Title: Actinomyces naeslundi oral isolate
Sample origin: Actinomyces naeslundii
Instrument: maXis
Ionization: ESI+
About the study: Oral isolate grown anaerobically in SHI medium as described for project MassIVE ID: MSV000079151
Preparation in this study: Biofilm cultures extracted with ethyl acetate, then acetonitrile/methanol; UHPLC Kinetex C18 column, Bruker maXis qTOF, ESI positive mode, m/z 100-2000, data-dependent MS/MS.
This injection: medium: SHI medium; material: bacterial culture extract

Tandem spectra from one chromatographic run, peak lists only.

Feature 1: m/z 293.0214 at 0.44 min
110.9767 30
137.0468 60
141.0162 100
144.9587 25
156.9816 52
172.9547 33
174.9892 33
176.0303 28
177.0651 42
190.9633 39
194.9571 23
260.9600 22
273.9715 22
275.0099 76

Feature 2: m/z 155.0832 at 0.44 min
97.0703 1
99.0903 3
110.9760 3
112.0697 1
127.0866 12
128.0881 1
136.0109 1
136.0732 3
138.0297 1
138.0566 1
140.0726 1
153.0407 6
153.0684 2
155.0815 100

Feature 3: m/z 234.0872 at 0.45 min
100.9915 12
102.0382 12
109.0645 12
110.9727 12
125.0139 14
134.0224 15
137.0716 13
146.0591 13
152.1143 15
166.0186 15
169.0431 14
184.0274 12
215.9483 13
234.0842 100

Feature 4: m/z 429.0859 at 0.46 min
128.9835 12
138.9694 15
156.9796 76
159.0246 14
174.9919 85
193.0014 41
193.0294 14
211.0387 22
215.0505 19
275.0062 100
276.0096 14
293.0186 42
311.0556 32
329.0651 19

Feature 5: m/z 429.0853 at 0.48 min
138.9693 15
149.0106 12
156.9799 59
174.9915 46
193.0003 26
211.0379 11
229.0476 10
256.9942 11
275.0053 100
276.0052 10
293.0172 35
311.0525 9
312.0584 10
329.0647 33

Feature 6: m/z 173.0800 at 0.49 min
101.0415 12
103.0559 12
110.9732 32
131.9775 12
134.9410 10
139.9455 13
142.9990 10
148.9815 14
151.0387 16
153.0682 12
156.9815 47
157.9848 12
163.0298 14
173.0782 100

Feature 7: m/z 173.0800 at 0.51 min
91.9398 10
111.0398 10
115.0031 10
118.9196 9
118.9847 10
120.9244 10
128.9868 16
138.9678 9
140.9974 10
148.9790 10
150.0083 10
155.0797 10
156.9789 21
173.0780 100

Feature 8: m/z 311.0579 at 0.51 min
110.9735 9
123.0479 11
127.0892 9
148.0404 10
155.0542 10
155.0804 100
156.0820 12
156.9798 33
159.0285 12
166.9846 10
174.9923 9
193.0002 10
289.9605 9
296.0001 9

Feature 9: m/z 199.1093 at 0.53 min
123.0833 11
125.0706 14
127.1211 11
128.9496 15
153.1023 76
154.1065 11
155.1202 14
157.9622 11
174.9901 11
181.0957 52
187.0581 11
188.1457 11
193.0002 16
199.1065 100

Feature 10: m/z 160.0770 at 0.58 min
101.9497 5
106.0246 5
115.0541 22
117.0565 8
124.0338 10
130.0648 80
131.0682 33
132.0801 23
133.0830 6
142.0637 13
143.0724 38
146.0975 5
154.1064 6
160.0750 100

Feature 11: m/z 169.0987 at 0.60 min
103.0542 2
104.0543 4
108.0528 3
120.0791 10
121.0844 19
122.0864 4
137.0412 2
141.1003 5
155.0765 2
160.0350 2
161.0386 3
167.0668 2
167.0874 4
169.0962 100

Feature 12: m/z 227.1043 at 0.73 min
95.9733 10
116.9528 13
125.0696 9
145.9237 9
146.9334 9
153.0681 11
156.9707 9
181.0957 51
182.0965 16
209.0410 9
209.0908 100
210.0920 29
211.1040 10
227.1026 18

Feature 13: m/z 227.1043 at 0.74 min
98.9598 7
125.0706 11
145.9508 8
153.1028 14
181.0965 46
182.0991 10
186.9520 11
200.9829 7
206.9200 7
209.0919 100
210.0976 19
212.9435 8
215.0163 9
227.1046 27

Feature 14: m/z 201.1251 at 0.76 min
114.0369 19
126.1066 14
128.9510 29
133.9705 24
140.9588 17
141.9656 13
142.9990 13
153.1016 24
156.1027 15
158.0748 15
173.0568 13
173.1282 75
176.9757 20
201.1220 100

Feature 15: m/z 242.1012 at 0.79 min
91.0508 12
96.0806 17
115.9584 14
124.0810 16
126.0395 13
126.9842 15
128.0494 13
194.0522 13
198.9734 17
200.0556 16
208.1011 16
218.1001 13
223.0063 13
242.0994 100

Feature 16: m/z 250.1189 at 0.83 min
128.9880 13
145.0985 12
152.0726 13
153.9583 13
163.0476 14
171.1142 13
185.0140 13
189.8858 13
193.9884 13
202.9910 12
218.0326 13
223.0420 12
245.0891 12
250.1151 100

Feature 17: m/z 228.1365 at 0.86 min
113.0326 8
113.1057 16
118.9695 5
141.1020 38
142.1025 7
144.9596 5
163.9383 7
165.9088 5
169.0965 17
170.1020 6
184.1138 5
186.9587 8
211.1069 100
212.1117 21

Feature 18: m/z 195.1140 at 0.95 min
98.0564 12
115.0582 13
122.0433 17
126.9730 12
127.1076 14
128.9847 15
131.0167 12
151.1202 14
154.0152 13
154.0695 13
160.9881 12
170.0045 16
179.0560 16
195.1108 100

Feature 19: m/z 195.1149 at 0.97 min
98.0612 17
99.0548 4
113.9420 6
124.0123 5
130.0071 4
135.9438 5
150.9751 4
151.1203 4
171.0257 5
172.9807 5
178.0773 4
189.1598 4
193.0059 4
195.1119 100

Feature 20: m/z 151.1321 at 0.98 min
92.0524 6
110.0100 5
110.0595 5
110.9768 6
118.9651 5
120.0805 15
122.0279 5
132.0051 5
133.0840 5
134.0948 30
134.9340 5
135.1036 100
136.1071 13
151.1298 38

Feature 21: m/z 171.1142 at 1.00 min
99.1024 16
101.0275 13
109.0606 14
113.0336 13
120.0443 12
128.9135 13
141.0305 17
141.0991 12
143.1191 55
150.0156 13
152.9547 13
154.0868 13
157.0406 16
171.1120 100

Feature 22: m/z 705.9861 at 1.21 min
250.1155 10
309.9562 11
311.0082 11
352.9485 12
365.1473 11
379.1018 12
518.9894 10
540.9891 9
582.0101 11
602.0199 18
622.0327 11
644.0090 100
645.0082 19
705.9761 39

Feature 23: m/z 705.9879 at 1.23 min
394.0563 11
405.9612 13
426.9526 12
501.0081 10
513.9374 11
525.4428 11
538.0101 14
582.0146 11
601.5050 12
622.0605 10
644.0074 100
644.8602 13
645.0092 24
645.9919 11

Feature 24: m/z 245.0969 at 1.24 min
114.9577 7
120.0857 8
123.0502 11
130.9716 7
141.0658 24
142.0724 11
169.0987 11
187.0228 8
197.0915 100
198.0934 17
222.0683 7
226.0303 7
227.9402 9
245.0996 13

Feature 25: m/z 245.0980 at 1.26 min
113.1087 7
125.9524 7
141.0661 46
143.0751 9
158.0598 7
165.1636 8
169.1004 9
179.1785 8
183.0701 9
187.1533 7
188.0802 7
197.0918 100
198.0912 12
245.0949 8

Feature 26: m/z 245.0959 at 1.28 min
123.0562 7
141.0634 6
142.0652 7
164.0911 5
170.0978 6
172.1232 5
180.1281 12
181.0963 6
197.0912 100
198.0912 10
204.9551 5
211.9370 6
227.0698 8
236.1432 7

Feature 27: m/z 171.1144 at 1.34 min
97.0650 6
99.0271 4
113.1082 10
114.0905 20
115.0473 7
126.0896 14
128.9813 5
131.0007 8
132.0033 6
142.1036 4
143.1145 12
152.9943 4
158.0323 4
171.1129 100

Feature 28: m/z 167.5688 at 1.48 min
110.9706 13
125.9844 17
128.9700 9
134.0238 15
141.0518 16
145.0147 15
150.0619 15
152.0337 100
153.0390 14

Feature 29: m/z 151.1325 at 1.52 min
91.0527 7
106.0670 6
108.0569 6
110.0103 7
112.0044 7
119.0324 5
120.0836 6
121.0931 6
132.0023 13
134.0967 46
135.1033 100
136.1050 12
148.1119 7
151.1310 30

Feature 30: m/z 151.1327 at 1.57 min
97.9664 6
115.0046 5
119.0737 7
120.0801 7
123.0170 6
128.0179 5
128.9880 6
129.0445 6
132.0048 9
134.0970 29
135.0149 5
135.1031 100
136.1078 22
151.1310 39

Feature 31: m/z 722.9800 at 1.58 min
373.9578 11
429.8729 10
470.2592 13
484.9989 13
507.9004 16
519.9189 12
525.0138 10
602.0027 10
613.9908 10
620.4084 16
644.0162 100
645.0078 11
656.9542 13
665.9009 12

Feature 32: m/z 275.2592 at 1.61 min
107.0518 15
120.0795 73
125.0695 25
141.0211 15
162.8799 16
175.0890 16
186.0925 22
188.9327 16
212.9639 17
231.1132 50
234.1361 16
258.9737 16
259.1089 100
273.0730 15

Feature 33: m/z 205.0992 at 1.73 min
103.0543 43
104.0624 9
114.0420 24
117.0559 12
120.0796 100
121.0860 18
130.0611 18
131.0455 11
132.0798 18
133.0886 10
148.0755 19
160.0817 17
177.1029 15
205.0966 52

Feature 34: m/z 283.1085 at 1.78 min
153.1223 13
176.0013 11
194.9876 11
197.9697 12
208.9650 14
212.0247 18
222.0030 26
230.0340 21
240.0181 25
241.0308 11
258.0270 13
266.0642 11
278.9947 18
283.1064 100

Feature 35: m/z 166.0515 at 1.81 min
103.0559 31
107.0475 34
107.0583 38
121.0762 44
132.0574 37
138.0528 100
141.0967 37
143.0204 47
143.9987 36
145.0746 34
148.0379 38
149.0714 76
162.0073 32
164.1421 42

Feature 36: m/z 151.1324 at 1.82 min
104.0279 8
106.0663 7
110.0089 11
120.0430 6
120.0813 13
123.0126 9
128.0652 7
130.0412 7
132.0025 8
134.0946 51
135.1038 100
136.1089 13
141.0245 20
151.1305 56

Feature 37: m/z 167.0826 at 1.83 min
103.0135 12
108.0680 25
119.0346 11
121.0774 19
122.0587 12
122.0817 32
128.0156 15
130.9688 13
132.9967 12
133.9809 14
138.0537 13
144.0074 14
149.0704 26
167.0814 100

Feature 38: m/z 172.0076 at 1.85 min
107.0517 18
111.9846 46
129.9933 10
131.9728 12
132.0067 10
141.0306 11
142.0842 10
150.0302 9
153.0509 9
153.9956 100
155.0008 8
160.0551 12
169.0663 11
172.0049 83

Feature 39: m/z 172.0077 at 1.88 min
108.0590 9
109.0979 10
111.9856 24
112.9881 14
116.0270 9
129.9946 13
132.0015 9
134.9479 11
141.0258 16
150.9971 9
153.9952 59
154.9576 9
154.9997 8
172.0040 100

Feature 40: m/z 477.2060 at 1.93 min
235.0749 18
253.0847 29
254.0957 22
271.0941 17
281.0805 62
283.1047 100
284.1049 23
289.1031 22
290.1032 14
299.0914 98
300.0990 22
317.1002 95
318.1038 13
461.2128 13

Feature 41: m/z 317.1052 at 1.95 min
130.0480 18
130.0658 13
201.0167 14
207.0402 14
235.0801 13
239.0174 15
271.0344 14
281.0796 32
287.1006 18
289.1014 22
297.0541 13
299.0919 56
315.0607 16
317.1049 100

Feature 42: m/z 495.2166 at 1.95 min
235.0777 28
254.0859 25
271.0945 31
281.0804 30
289.1033 35
299.0934 100
300.0902 24
301.1417 24
315.0650 33
317.0997 73
465.1764 48
467.1743 25
477.2043 66
495.2115 71

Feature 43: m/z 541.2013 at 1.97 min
283.1048 100
284.1068 16
299.0686 18
300.0677 4
317.0799 32
318.0824 4
335.0926 22
345.0742 30
346.0778 7
346.1588 8
346.6651 4
363.0848 31
364.0897 10

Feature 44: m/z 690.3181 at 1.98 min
298.0662 36
315.0588 44
316.0785 62
334.0905 100
336.0869 21
447.1744 23
460.5390 20
465.1813 32
493.1717 66
494.1866 47
497.1705 20
512.2021 74
513.2053 20
515.3524 26

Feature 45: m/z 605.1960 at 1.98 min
261.1236 17
280.0961 100
299.0717 23
317.0789 41
318.0811 19
335.0895 61
336.0909 15
345.0739 45
363.0835 34
378.1532 23
379.1651 15
410.1534 28
410.6602 21
559.1821 22

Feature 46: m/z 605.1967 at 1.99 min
261.1235 18
280.0970 100
299.0674 36
317.0797 43
335.0895 57
337.1059 10
345.0739 57
346.0747 21
363.0865 51
364.0856 13
378.0637 9
378.1556 11
410.1489 23
410.6562 18

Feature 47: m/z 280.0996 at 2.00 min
134.0500 55
144.9954 43
149.0207 45
151.1218 50
193.0130 44
201.0364 46
216.0915 55
219.1110 100
234.1077 44
235.0801 78
246.1246 47
249.1153 50
253.0872 98
261.1205 59

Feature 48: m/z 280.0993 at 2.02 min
107.0477 22
136.0764 23
145.0482 9
149.0217 13
155.0821 19
177.0563 10
193.0220 9
218.0561 9
219.1057 19
220.1143 14
261.1213 32
269.0558 16
271.0934 16
280.0976 100

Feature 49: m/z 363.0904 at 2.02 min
209.0005 36
280.0961 32
299.0860 87
300.0791 40
305.0824 30
317.0820 100
323.1043 42
333.0518 46
335.0892 84
341.1051 32
343.1054 41
345.0739 88
346.0775 34
361.0453 35

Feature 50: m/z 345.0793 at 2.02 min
155.0815 11
193.0159 13
197.1272 14
257.1059 33
266.1097 17
283.1089 14
299.0701 56
300.0652 10
317.0801 67
318.0960 15
335.0898 100
336.0927 24
343.1020 24
345.0742 41

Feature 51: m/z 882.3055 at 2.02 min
317.0768 30
333.0525 38
335.0477 20
335.0853 31
361.0472 90
362.0616 46
363.0625 29
380.0766 100
512.2241 17
575.1567 33
622.1773 81
623.1791 32
624.1857 19
687.4332 18

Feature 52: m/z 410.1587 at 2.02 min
136.0748 14
137.0786 8
155.0762 14
211.0416 10
219.1065 11
233.1344 13
261.1232 13
280.0947 100
280.7060 8
301.1181 9
317.0827 21
329.0963 11
335.0892 29
359.2434 12

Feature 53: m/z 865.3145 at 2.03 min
299.0694 19
299.0966 11
317.0799 33
335.0926 33
345.0727 65
346.0786 20
363.0865 100
364.0945 16
365.0967 10
559.1812 34
605.1893 85
606.1937 42
607.2006 12
608.2119 8

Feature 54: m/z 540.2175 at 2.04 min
280.0953 14
283.1050 100
284.1075 9
299.0705 6
317.0801 6
335.0901 11
345.0750 9
363.0843 9
410.1553 5

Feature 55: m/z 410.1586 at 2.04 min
136.0740 10
155.0839 5
211.0340 6
243.1054 6
261.1219 10
262.1250 5
280.0963 100
280.1494 5
281.9443 5
299.0699 9
317.0777 17
329.0927 5
335.0924 14
359.2412 4

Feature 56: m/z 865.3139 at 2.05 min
299.0696 9
317.0775 27
318.0837 8
335.0901 41
345.0757 100
346.0810 14
363.0848 89
364.0878 22
559.1835 42
560.1892 14
605.1897 81
606.1923 47
607.1932 18
608.2048 10

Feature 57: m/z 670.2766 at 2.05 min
83.0825 4
255.0016 4
261.1225 8
280.0958 100
281.1004 10
361.0450 6
410.1552 45
410.6537 20
411.1445 4
411.6647 8
414.2658 9
559.1732 6
583.2249 6
639.1867 5

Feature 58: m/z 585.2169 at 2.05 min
261.1252 35
283.0984 35
317.0836 46
325.0914 46
335.0941 42
341.1119 42
343.1030 52
407.1126 34
429.1466 38
460.1633 33
537.2134 31
565.2042 49
566.1991 27
583.2068 100

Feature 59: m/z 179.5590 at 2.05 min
88.0209 15
93.0173 13
107.0497 50
132.0016 22
136.0529 13
139.0093 14
151.1206 25
153.0657 15
154.0591 15
159.0433 13
166.0737 16
168.0479 100
176.0382 15
177.0533 91

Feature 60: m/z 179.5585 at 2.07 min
107.0496 37
110.9789 12
118.9673 13
127.0446 12
132.0437 14
145.0434 21
146.0524 14
157.0679 13
159.0443 30
167.0385 13
168.0479 100
169.0534 16
176.0276 13
177.0549 66

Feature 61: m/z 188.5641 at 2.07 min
107.0476 23
118.9716 8
123.0368 8
124.0056 8
128.0442 11
137.0504 20
137.0703 12
146.0551 12
147.0099 20
150.0402 20
159.0454 26
168.0493 55
176.9847 8
177.0540 100

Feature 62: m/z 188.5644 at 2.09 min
107.0487 51
118.9650 25
120.9639 14
128.9848 17
136.0389 14
146.0550 15
150.0397 26
159.0468 24
165.0075 13
165.0318 16
168.0485 68
168.0739 13
177.0537 100
180.0647 13

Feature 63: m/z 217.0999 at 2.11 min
115.0536 10
119.0519 11
143.0741 13
144.0803 100
145.0864 11
147.0660 10
156.0817 10
165.0075 10
168.0482 10
176.9502 11
177.0547 10
181.0537 11
193.0048 17
217.1028 26

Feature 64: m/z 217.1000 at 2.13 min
134.9454 6
143.0740 8
144.0794 100
145.0831 13
152.9572 6
153.1025 6
158.0146 6
169.0481 6
176.9370 7
177.0546 6
181.0587 7
193.0036 6
204.0527 6
217.0978 7

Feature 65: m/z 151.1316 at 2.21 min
106.0615 6
118.0767 7
119.0671 8
120.0840 7
121.0843 6
129.0195 7
132.0007 12
132.9622 7
133.0883 7
133.9278 7
134.0957 40
135.1032 100
136.1073 30
151.1295 33

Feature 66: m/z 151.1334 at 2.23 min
88.0133 8
93.0574 8
120.0789 20
124.9937 6
132.0024 9
134.0084 7
134.0949 35
134.9405 6
135.0055 7
135.1043 100
136.1140 15
148.1104 8
151.1300 14

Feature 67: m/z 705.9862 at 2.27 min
295.1888 10
434.8090 13
518.0050 10
538.0065 10
558.0107 9
563.9971 9
567.9789 11
568.5293 11
582.0164 16
602.0213 15
644.0078 100
645.0212 21
686.0115 11
705.9788 25

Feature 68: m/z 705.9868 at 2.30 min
161.0131 8
197.1330 13
269.9735 9
526.5142 11
578.2507 8
582.0058 10
602.9982 8
606.9435 11
620.4371 9
639.9155 10
644.0090 100
645.0079 16
679.3451 12
685.9719 9

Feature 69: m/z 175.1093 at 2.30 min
102.0139 10
115.9368 10
116.0590 9
129.0999 37
132.0040 10
132.1013 100
133.1119 10
136.9595 12
143.0678 10
146.9670 10
152.9940 9
154.0247 10
158.1145 10
168.9807 11

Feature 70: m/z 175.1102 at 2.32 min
110.9830 10
115.9604 10
116.9741 13
118.0637 10
129.1015 20
130.1015 20
132.0001 10
132.1011 100
132.9645 11
133.1057 17
140.1053 12
149.0031 13
155.1234 11
156.9618 13

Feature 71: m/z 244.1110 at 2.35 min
102.0481 12
123.1184 13
128.0448 14
130.0644 100
131.0665 27
141.1060 12
169.0740 13
196.0755 12
197.1259 13
201.9883 13
203.0220 12
207.1517 13
225.1225 19
244.1084 19

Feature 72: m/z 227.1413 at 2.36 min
114.0549 7
125.0691 7
143.9581 4
147.9918 4
153.1019 4
160.9905 4
170.0712 5
171.1479 4
181.0959 17
181.1291 4
183.1508 5
186.9599 4
199.1439 5
227.1385 100

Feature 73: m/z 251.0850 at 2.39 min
105.9426 12
147.0154 16
162.9770 15
166.1035 14
187.0361 12
211.1003 12
221.0993 13
223.0567 14
230.0759 14
232.9276 21
232.9944 14
233.0309 13
249.1215 12
251.0825 100

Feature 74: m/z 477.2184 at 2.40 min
249.1195 16
251.0814 100
252.0837 11
253.0738 4
269.0938 4

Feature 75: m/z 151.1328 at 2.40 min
98.9775 7
104.0055 9
104.0482 8
106.0687 8
107.0064 6
108.0775 7
119.0736 6
120.0812 16
130.9892 8
132.0044 18
134.0963 29
135.1035 100
136.1055 13
151.1305 35

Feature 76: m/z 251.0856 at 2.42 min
132.9783 78
170.9892 74
176.9317 87
178.0772 74
185.0410 83
194.9958 75
204.9151 87
220.0973 78
226.9704 83
228.9506 100
230.0993 81
233.1038 88
238.1074 93
249.1195 78

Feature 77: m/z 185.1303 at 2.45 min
101.9527 6
112.1109 16
113.0325 6
114.0905 13
118.0400 4
128.0555 8
140.1080 16
141.1124 6
141.9590 7
152.0378 7
157.1324 29
158.1357 8
161.0428 4
185.1281 100

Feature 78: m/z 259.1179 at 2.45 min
130.0615 88
136.0746 100
147.0930 67
152.0577 66
154.0692 77
158.0108 68
168.0637 62
185.1276 67
193.0000 91
198.0424 89
198.1376 77
213.0450 67
214.0542 89
257.2464 100

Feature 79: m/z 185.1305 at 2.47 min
101.9496 9
112.1099 28
114.9542 10
116.9705 9
119.0345 7
123.0854 11
128.0601 9
139.0849 7
139.1248 7
140.1057 28
157.1329 45
158.1347 10
164.0400 7
185.1281 100

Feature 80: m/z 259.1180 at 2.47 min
109.1041 7
136.0783 5
149.0663 6
152.0455 6
155.1135 6
178.9174 6
187.0307 6
205.1829 6
217.0901 6
218.0853 6
242.0916 7
245.1077 7
257.2430 12
259.1142 100

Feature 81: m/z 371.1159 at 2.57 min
100.9674 39
171.1167 34
299.0915 100
300.1022 42
310.1976 33
317.1017 54
320.9863 35
328.9744 33
331.0161 38
348.0114 42
350.0079 35
353.1079 39
358.0060 38
359.9932 33

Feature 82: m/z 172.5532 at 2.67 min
110.0265 19
128.0365 41
129.0377 16
130.0593 20
134.0280 30
135.0915 23
137.0408 54
143.0294 19
152.0006 17
152.0371 100
152.0725 18
157.0630 17
161.0430 71
167.0110 21

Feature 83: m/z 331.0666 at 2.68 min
219.0426 19
237.0569 49
241.0122 17
245.0641 25
251.0810 100
255.0629 31
267.0457 19
273.0741 30
285.0558 68
291.0718 28
303.0663 59
313.0523 41
314.0547 20
331.0633 89

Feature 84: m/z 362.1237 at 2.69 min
181.0962 100
182.0997 13
219.0441 14
229.0980 14
237.0531 18
248.0728 31
255.0649 14
257.0785 53
258.0778 13
267.0474 19
273.0742 11
285.0590 25
291.0737 10
303.0670 26

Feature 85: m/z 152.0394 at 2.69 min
103.0478 4
107.0703 6
110.0061 6
110.9726 7
116.9915 5
122.0938 6
124.0322 8
129.0196 4
129.9821 5
134.0981 19
135.1025 74
136.1076 9
140.9997 5
150.1280 100

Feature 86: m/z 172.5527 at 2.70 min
88.0638 14
110.0234 22
120.0833 15
128.0358 28
132.0015 21
134.0269 23
135.0898 15
137.0403 53
146.0469 26
150.0139 20
152.0364 100
161.0427 49
162.0528 14
170.0473 27

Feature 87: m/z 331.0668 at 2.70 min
181.0981 18
219.0413 17
237.0535 54
251.0832 59
252.0812 18
255.0619 49
267.0476 40
273.0687 23
285.0547 30
301.0294 16
303.0682 100
313.0493 36
329.0228 27
331.0626 99

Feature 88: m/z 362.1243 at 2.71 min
181.0975 87
182.1008 13
185.0600 17
219.0431 16
229.1004 24
248.0742 25
257.0791 100
258.0741 17
261.0788 15
267.0421 26
291.0746 13
295.0796 13
303.0677 17
362.1208 15

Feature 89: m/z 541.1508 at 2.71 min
237.0541 22
255.0634 30
256.0653 23
267.0491 37
285.0586 65
286.0580 18
303.0686 100
304.0664 15
305.0735 16
313.0528 18
331.0626 72
333.0775 17
495.1398 70
496.1399 31

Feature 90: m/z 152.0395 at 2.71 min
108.0796 7
119.0215 6
120.0821 12
128.0336 9
131.9998 6
134.0246 8
134.0964 18
135.1035 100
136.0018 5
136.1060 20
146.0614 5
148.0427 7
150.0155 5
150.1274 84

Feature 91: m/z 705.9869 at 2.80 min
193.0638 10
374.9436 11
436.8911 12
475.9877 8
520.0051 10
533.1574 9
562.0142 10
602.0180 19
622.0058 11
631.6918 9
640.0022 10
644.0101 100
645.0086 29
669.9744 9
